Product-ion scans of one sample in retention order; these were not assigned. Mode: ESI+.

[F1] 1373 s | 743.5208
strong (>30%): 743.5201 463.2831
medium (5-30%): 464.2839 326.2118 170.0571 575.4981 407.2889 411.2841 355.2282 337.2348

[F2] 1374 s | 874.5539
strong (>30%): 806.5663 807.5699 874.5476
medium (5-30%): 808.5740 747.4958 406.3578 625.5066 613.7764 623.5015
weak (<5%): 806.6971

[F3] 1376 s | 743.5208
strong (>30%): 743.5206
medium (5-30%): 411.2882 355.2235 463.2810 575.5009 320.1995 227.1249 381.3110 353.2086 358.2283

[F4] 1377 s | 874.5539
strong (>30%): 623.5005 806.5676 146.9804 624.5004 747.4943 601.5211 86.0965 748.4917 807.5683
medium (5-30%): 808.5732

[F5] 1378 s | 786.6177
strong (>30%): 786.6185 184.0737
medium (5-30%): 699.5528 185.0765
weak (<5%): 186.0776 700.5530 80.9725 702.5635 493.3903

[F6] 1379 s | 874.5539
strong (>30%): 806.5663 807.5712
medium (5-30%): 747.4929 874.5580 808.5710 602.5246 807.6403 623.4932 219.2118 809.5753

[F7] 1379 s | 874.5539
strong (>30%): 623.4999 146.9816 601.5170 86.0958 807.5684 747.4932 748.4928 806.5670
medium (5-30%): 624.5046 749.5000

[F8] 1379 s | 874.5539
strong (>30%): 146.9821 86.0960
medium (5-30%): 67.0543 97.1004 81.0689 153.1253 601.5175 71.0719 85.0998 137.1309

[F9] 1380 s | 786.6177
strong (>30%): 184.0733 699.5527 700.5562
medium (5-30%): 712.5831 701.5636 185.0748 713.5862 86.0973 786.6154 186.0764

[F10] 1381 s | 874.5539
strong (>30%): 806.5676 807.5701 874.5549 808.5715
medium (5-30%): 809.5728 624.5070 764.6295 794.7813 623.4930 764.4297

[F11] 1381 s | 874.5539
strong (>30%): 146.9816 806.5632 623.4998 86.0977 747.4915
medium (5-30%): 624.5034 807.5691 601.5189 748.4938 502.3298

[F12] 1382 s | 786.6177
strong (>30%): 786.6204
medium (5-30%): 184.0720 699.5526 700.5583 185.0771
weak (<5%): 186.0758 712.5779 701.5696 197.0795 277.2139

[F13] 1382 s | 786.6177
strong (>30%): 184.0733 699.5522 700.5554
medium (5-30%): 185.0750 712.5847 701.5624 186.0768 124.9980 713.5875 714.5937

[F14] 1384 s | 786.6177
strong (>30%): 786.6194 184.0725
medium (5-30%): 699.5545 186.0768
weak (<5%): 100.1098 713.5903 185.0745 299.2343 712.5805 494.3901

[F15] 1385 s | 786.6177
strong (>30%): 184.0733 699.5525 185.0756 700.5576
medium (5-30%): 186.0790 713.5893 86.0972 786.6216 712.5874 60.0811

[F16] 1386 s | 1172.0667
strong (>30%): 481.5093 482.5132
medium (5-30%): 377.3200 483.5139
weak (<5%): 1172.0668

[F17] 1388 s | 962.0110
strong (>30%): 481.5092 482.5126
medium (5-30%): 186.2207 214.2530 270.3146 57.0702 242.2835 483.5132
weak (<5%): 85.1003 271.3161

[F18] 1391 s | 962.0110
strong (>30%): 481.5084 482.5113
medium (5-30%): 483.5138
weak (<5%): 165.1620

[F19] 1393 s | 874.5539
strong (>30%): 806.5659 807.5683
medium (5-30%): 874.5499 808.5694 747.4968 86.0944 603.5361 748.4916 623.5031 856.6307

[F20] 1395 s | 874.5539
strong (>30%): 806.5669 807.5681
medium (5-30%): 808.5716 874.5563 747.4941 64.0161
weak (<5%): 748.4929 710.4300 809.5723 193.1246

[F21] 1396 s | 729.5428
strong (>30%): 729.5411
weak (<5%): 585.9984 131.0150 449.2993 652.5958 589.5189

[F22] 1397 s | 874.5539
strong (>30%): 806.5646 807.5695 808.5717
medium (5-30%): 874.5558 602.5211 747.4929 859.7928
weak (<5%): 601.5305 548.4690

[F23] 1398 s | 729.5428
strong (>30%): 729.5428
weak (<5%): 247.2596 447.2842 575.5038 378.3258 713.4994 672.1555 711.5279

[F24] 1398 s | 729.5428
strong (>30%): 729.5422
medium (5-30%): 449.3028
weak (<5%): 161.1311 321.1393 121.1024 57.0691 451.3086 97.1002 199.1456 711.5265

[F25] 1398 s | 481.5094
strong (>30%): 481.5074
medium (5-30%): 57.0699 71.0837 243.2882 97.1002
weak (<5%): 270.3175 214.2508 441.7927 285.2898 186.2197

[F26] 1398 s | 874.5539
strong (>30%): 806.5639 807.5708
medium (5-30%): 874.5554 808.5771 809.5709 575.4982 747.4934 146.9816
weak (<5%): 816.3901 595.4666

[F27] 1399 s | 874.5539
strong (>30%): 146.9812 86.0961 747.4929 806.5665 624.5065 623.4996 748.4935 807.5678
medium (5-30%): 808.5706 625.5132

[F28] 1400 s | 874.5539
strong (>30%): 806.5662 807.5686
medium (5-30%): 874.5536 808.5678 747.4929
weak (<5%): 623.5054 613.4756 840.6805 575.4989 809.5757

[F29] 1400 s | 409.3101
strong (>30%): 133.0641 171.0813 98.1034 69.0690 264.1508 146.1081 93.0680 173.1312 239.1796 364.3042

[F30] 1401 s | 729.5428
strong (>30%): 729.5439 449.3054
medium (5-30%): 450.3083 712.5297 137.0950 109.1000 153.1379
weak (<5%): 57.0703 714.5549 714.6089

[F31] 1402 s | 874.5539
strong (>30%): 806.5666 807.5698
medium (5-30%): 874.5507 808.5698 623.4989 747.4923 809.5735
weak (<5%): 281.0486 343.0611 79.0530

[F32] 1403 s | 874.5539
strong (>30%): 806.5654 807.5698
medium (5-30%): 874.5570 808.5695 809.5746 345.0651 358.1204 747.4904 146.9798
weak (<5%): 95.0833

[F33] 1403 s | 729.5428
strong (>30%): 729.5416
medium (5-30%): 71.0838 715.5115 589.5192 486.4670 338.2319 367.3015 87.0889
weak (<5%): 447.2807 591.4526

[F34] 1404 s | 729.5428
strong (>30%): 729.5439 449.3012 81.0700
medium (5-30%): 93.0684 450.2981 71.0845 450.3350 448.2838 613.4319 256.1790

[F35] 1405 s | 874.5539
strong (>30%): 806.5664 807.5717
medium (5-30%): 874.5497 747.4923 623.4972 808.5820 277.2151 806.6213
weak (<5%): 598.4631 442.2396

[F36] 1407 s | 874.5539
strong (>30%): 806.5674 807.5682
medium (5-30%): 874.5523 808.5776 747.4977 623.4997 809.5748 71.0725 748.4927 602.5167

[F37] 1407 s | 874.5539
strong (>30%): 146.9816
medium (5-30%): 95.0844 86.0954 145.0998 81.0693 181.0271 153.1254 112.0844 131.0866 149.1297

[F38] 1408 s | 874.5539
strong (>30%): 806.5690 807.5688 874.5565
medium (5-30%): 808.5739 747.4875 623.5084 146.9804 145.0971 809.5756
weak (<5%): 165.0896

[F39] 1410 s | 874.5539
strong (>30%): 806.5662 807.5710 874.5582
medium (5-30%): 808.5739 747.4935 623.5029 259.0934 809.5696 748.4979 139.1116

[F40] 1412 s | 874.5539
strong (>30%): 806.5652 807.5708
medium (5-30%): 874.5517 808.5702 193.1210 747.4935 221.2236 587.4644 577.5225
weak (<5%): 604.5381

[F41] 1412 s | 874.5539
strong (>30%): 146.9820 623.5004 806.5638 747.4913 748.4978 624.5038 601.5175 807.5700 86.0970
medium (5-30%): 625.4998

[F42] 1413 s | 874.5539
strong (>30%): 806.5684 807.5679
medium (5-30%): 874.5515 808.5681 577.5155 146.9824 184.0754
weak (<5%): 747.4930 809.5746 748.4916

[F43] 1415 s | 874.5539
strong (>30%): 806.5682 807.5679
medium (5-30%): 808.5704 874.5570 747.4931 86.0963 748.4911 809.5800
weak (<5%): 155.1049 623.5040

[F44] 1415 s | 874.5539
strong (>30%): 146.9804 623.4972 747.4911 806.5662 86.0963 807.5674
medium (5-30%): 624.5020 748.4976 808.5756 601.5142

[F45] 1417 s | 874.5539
strong (>30%): 806.5652 807.5675 874.5511
medium (5-30%): 808.5727 747.4852 599.4929 810.5793 578.5208
weak (<5%): 770.6030 178.1120

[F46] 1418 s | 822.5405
strong (>30%): 822.5413 763.4634
medium (5-30%): 74.0973 162.9538 399.1666 764.4669 86.0965 765.4794 809.7057 493.3978

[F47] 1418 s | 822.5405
strong (>30%): 162.9539
medium (5-30%): 86.0961 764.4660 177.1066 654.4908 209.1192 143.1190 256.0905 602.5158
weak (<5%): 766.4692

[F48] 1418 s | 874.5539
strong (>30%): 806.5675 807.5699
medium (5-30%): 874.5542 808.5699 747.4852 624.5024 355.0719 623.4930 97.1068 189.1620

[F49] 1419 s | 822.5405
strong (>30%): 822.5389 763.4675 86.0959
medium (5-30%): 764.4669 596.4844 765.4599 210.1211 579.5300 756.6030 223.0852

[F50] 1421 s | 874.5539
strong (>30%): 806.5646 807.5682
medium (5-30%): 874.5565 808.5734 151.1459 277.2129 538.6028 747.4865 439.3422 326.2198

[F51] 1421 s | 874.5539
strong (>30%): 146.9805 747.4915 623.4989 807.5710 624.5027 601.5168 806.5648 86.0959
medium (5-30%): 625.5056 148.9843

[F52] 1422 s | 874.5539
strong (>30%): 806.5659 807.5699 874.5525
medium (5-30%): 808.5714 747.4919 807.6368 623.4977
weak (<5%): 840.7618 146.9788 596.4680

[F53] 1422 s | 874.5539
strong (>30%): 146.9804 624.5010 623.4996 747.4948 807.5695 748.5002 86.0962 806.5701
medium (5-30%): 602.5197 85.1001

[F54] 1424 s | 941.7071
strong (>30%): 941.7123 806.5660 807.5679
medium (5-30%): 854.6184 853.6172 924.7058 740.5854 855.6167 923.6924 701.4923

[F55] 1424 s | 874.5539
strong (>30%): 806.5679 807.5711
medium (5-30%): 808.5734 874.5541 747.4900 86.0964 577.5260 146.9821 623.5032
weak (<5%): 373.2329

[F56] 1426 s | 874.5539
strong (>30%): 806.5652 807.5697 874.5533
medium (5-30%): 808.5691 747.4954 146.9819 809.5803 603.5348 593.4565
weak (<5%): 601.5166

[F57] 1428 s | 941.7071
strong (>30%): 941.7089 806.5677 807.5718
medium (5-30%): 853.6123 854.6161 808.5741 923.7001 740.5943 874.5561 684.4906

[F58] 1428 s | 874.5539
strong (>30%): 806.5644 807.5710
medium (5-30%): 874.5518 146.9787 575.5031 623.5007 808.5747 748.4816 259.2389 163.1091

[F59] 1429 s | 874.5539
strong (>30%): 806.5675 807.5672
medium (5-30%): 874.5532 86.0964 150.0528 808.5717 857.6981 747.4920 109.1022
weak (<5%): 146.9791

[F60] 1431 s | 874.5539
strong (>30%): 806.5671 807.5709 874.5560
medium (5-30%): 808.5696 601.5155 623.4948 748.4901 747.4969 146.9821
weak (<5%): 770.5959

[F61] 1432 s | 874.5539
strong (>30%): 806.5671 807.5714
medium (5-30%): 874.5502 808.5736 265.2524 747.4896 601.5117 239.1263
weak (<5%): 657.4968 748.4995

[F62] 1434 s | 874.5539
strong (>30%): 806.5667 807.5688
medium (5-30%): 808.5745 874.5491 149.1311 807.2170 538.4324 809.5766 619.6097
weak (<5%): 621.4677

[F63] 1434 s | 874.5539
strong (>30%): 747.4919 146.9813 86.0954 624.5019 748.4982
medium (5-30%): 806.5676 807.5681 623.5010 808.5625 123.1176

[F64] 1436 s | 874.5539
strong (>30%): 806.5670 807.5700
medium (5-30%): 874.5521 808.5717 56.0494 146.9807 748.4958 601.5153 428.2978
weak (<5%): 809.5792

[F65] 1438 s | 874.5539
strong (>30%): 806.5645 807.5717
medium (5-30%): 874.5517 808.5736 747.4918 109.1010 146.9826
weak (<5%): 748.4993 530.3911 399.2810

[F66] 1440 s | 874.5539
strong (>30%): 806.5690 807.5667
medium (5-30%): 874.5572 86.0952 808.5739 623.4969 313.2795 146.9802 601.5236 809.5678

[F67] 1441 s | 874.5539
strong (>30%): 806.5653 807.5691
medium (5-30%): 874.5553 86.0962 808.5751 601.5213 747.4950 614.4833
weak (<5%): 624.5009 577.5165

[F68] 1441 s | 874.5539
strong (>30%): 623.5004 146.9805 624.5069 747.4927 86.0953 806.5632 807.5686
medium (5-30%): 748.5021 81.0749 602.5231

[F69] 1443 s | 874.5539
strong (>30%): 806.5655 807.5674
medium (5-30%): 874.5509 808.5682 748.4908 747.4891 732.5576 561.4553 808.5958
weak (<5%): 624.5001

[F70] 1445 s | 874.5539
strong (>30%): 806.5671 807.5695
medium (5-30%): 808.5687 874.5545 592.4996 747.4913 578.5206 146.9795 123.0777
weak (<5%): 577.5187

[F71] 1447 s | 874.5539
strong (>30%): 806.5673 807.5690
medium (5-30%): 808.5735 874.5569 339.2835 601.5096 597.4776 71.0858
weak (<5%): 809.5738 603.4658

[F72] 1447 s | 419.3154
strong (>30%): 71.0855 149.0235 85.1007 57.0693
medium (5-30%): 73.0914 225.1690 167.0348 197.0763 171.1365

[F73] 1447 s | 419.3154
strong (>30%): 149.0229
medium (5-30%): 71.0861 57.0713 123.0885
weak (<5%): 186.0542 233.0086 150.0274

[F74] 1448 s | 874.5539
strong (>30%): 806.5672 807.5690
medium (5-30%): 874.5575 623.5004 808.5703 621.4771 747.5031 618.5073 811.5635 602.5174

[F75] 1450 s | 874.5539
strong (>30%): 806.5667 807.5698
medium (5-30%): 808.5753 874.5536 313.2762
weak (<5%): 727.5150 621.4698 447.2696 809.5692 164.1346

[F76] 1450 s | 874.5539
strong (>30%): 146.9814 623.4998 747.4968 807.5685 806.5628 86.0967 624.5024 748.4962
medium (5-30%): 59.0738 749.4922

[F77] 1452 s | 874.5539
strong (>30%): 806.5645 807.5707
medium (5-30%): 874.5544 808.5716 577.5179 86.0973 809.5784 501.4089
weak (<5%): 561.4777 562.4127

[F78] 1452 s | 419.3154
strong (>30%): 71.0858 57.0692 85.1006 149.0221
medium (5-30%): 86.1041 363.1770 239.1737 376.2599 151.0260 332.2879

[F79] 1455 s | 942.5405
strong (>30%): 806.5666 807.5709
medium (5-30%): 942.5494 623.5266 874.5433 647.5550 806.3442 623.4996
weak (<5%): 927.8647 924.6926

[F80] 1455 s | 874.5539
strong (>30%): 806.5654 807.5692
medium (5-30%): 874.5533 808.5736 747.4890 623.5040 603.5144
weak (<5%): 600.5129 385.3539 574.4876

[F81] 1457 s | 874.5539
strong (>30%): 806.5665 807.5674 874.5542
medium (5-30%): 808.5679 748.4937 577.5170 747.4917 623.4966 605.5475 601.5096

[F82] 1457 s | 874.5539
strong (>30%): 623.5005 86.0971 146.9814 624.5064 602.5236 747.4930 748.4979 807.5718 806.5676 601.5162

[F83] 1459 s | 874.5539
strong (>30%): 623.5027 146.9821 86.0971 624.5013 807.5713 806.5663 601.5191 95.0859
medium (5-30%): 747.4861 602.5197

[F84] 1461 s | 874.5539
strong (>30%): 806.5667 807.5683
medium (5-30%): 808.5671 874.5533 595.4631 747.4879 748.4913 624.5008
weak (<5%): 602.5270 773.6263

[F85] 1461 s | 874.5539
strong (>30%): 146.9819 747.4943 623.4996 806.5694 624.5046
medium (5-30%): 748.4935 807.5663 86.0954 601.5150 57.0698

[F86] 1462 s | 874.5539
strong (>30%): 806.5671 807.5688
medium (5-30%): 874.5538 808.5710 575.5023 747.4923 601.5176 602.5161 577.5237 768.8461

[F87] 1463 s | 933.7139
strong (>30%): 933.7167
medium (5-30%): 764.5914 915.7026 765.5865 917.7031 591.4730 263.2358 708.5287 794.6031 781.5895

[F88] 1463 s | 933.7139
strong (>30%): 805.5877 933.7043 175.1488 335.2193 763.5784 491.3703 57.0690 615.4919 781.5994 501.3504

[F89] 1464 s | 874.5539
strong (>30%): 806.5653 807.5660
medium (5-30%): 808.5679 874.5518 747.4967 807.6583 748.4934 750.4981 197.0830 448.3625

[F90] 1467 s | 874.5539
strong (>30%): 806.5654 807.5682
medium (5-30%): 874.5524 808.5752 603.5239 770.5830 806.8391
weak (<5%): 375.1035 623.5038 602.5265

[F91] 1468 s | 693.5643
strong (>30%): 693.5633
medium (5-30%): 69.0706 135.1161 55.0552 81.0696 360.3033 426.2792 57.0708
weak (<5%): 412.3321 283.2040

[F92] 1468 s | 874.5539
strong (>30%): 806.5673 807.5715 874.5509
medium (5-30%): 808.5740 127.1477 146.9790 747.4948 807.4117 809.5800 86.0933

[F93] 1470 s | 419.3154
strong (>30%): 85.1005 71.0856 149.0226
medium (5-30%): 57.0707 167.0334 72.0878 307.1342
weak (<5%): 171.1378

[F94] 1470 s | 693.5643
strong (>30%): 693.5636
medium (5-30%): 159.1136 377.3207 415.3191 452.4621 572.4988 407.2955
weak (<5%): 427.4319 357.1982 622.3810

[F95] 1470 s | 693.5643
strong (>30%): 693.5622
medium (5-30%): 191.1422 389.3008 157.0999 269.1890 213.1609 393.3218 193.1243 377.3189 283.2634

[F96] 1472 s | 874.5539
strong (>30%): 806.5651 807.5701 808.5699
medium (5-30%): 874.5568 603.5273 623.5060 146.9793 809.5824 86.0969 577.3972

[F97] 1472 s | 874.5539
strong (>30%): 624.5039 623.5013 146.9814 748.4938 806.5674 747.4943 807.5658
medium (5-30%): 597.4858 67.0553 165.1634

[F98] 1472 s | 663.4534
strong (>30%): 607.3887 551.3308 608.4006 663.4483 553.3330 495.2617 609.3995 552.3234 196.1310
medium (5-30%): 439.2108

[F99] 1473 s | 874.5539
strong (>30%): 806.5632 807.5710
medium (5-30%): 748.4955 874.5513 808.5759 577.5223
weak (<5%): 747.4933 623.5046 809.5729

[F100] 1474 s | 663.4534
strong (>30%): 608.3945 663.4484 495.2643 607.3925 551.3282 647.4335 205.1937 552.3334 198.1858
medium (5-30%): 260.2441

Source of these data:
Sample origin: Tolypocladium inflatum
Acquired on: 6545 Q-TOF LC/MS
Preparation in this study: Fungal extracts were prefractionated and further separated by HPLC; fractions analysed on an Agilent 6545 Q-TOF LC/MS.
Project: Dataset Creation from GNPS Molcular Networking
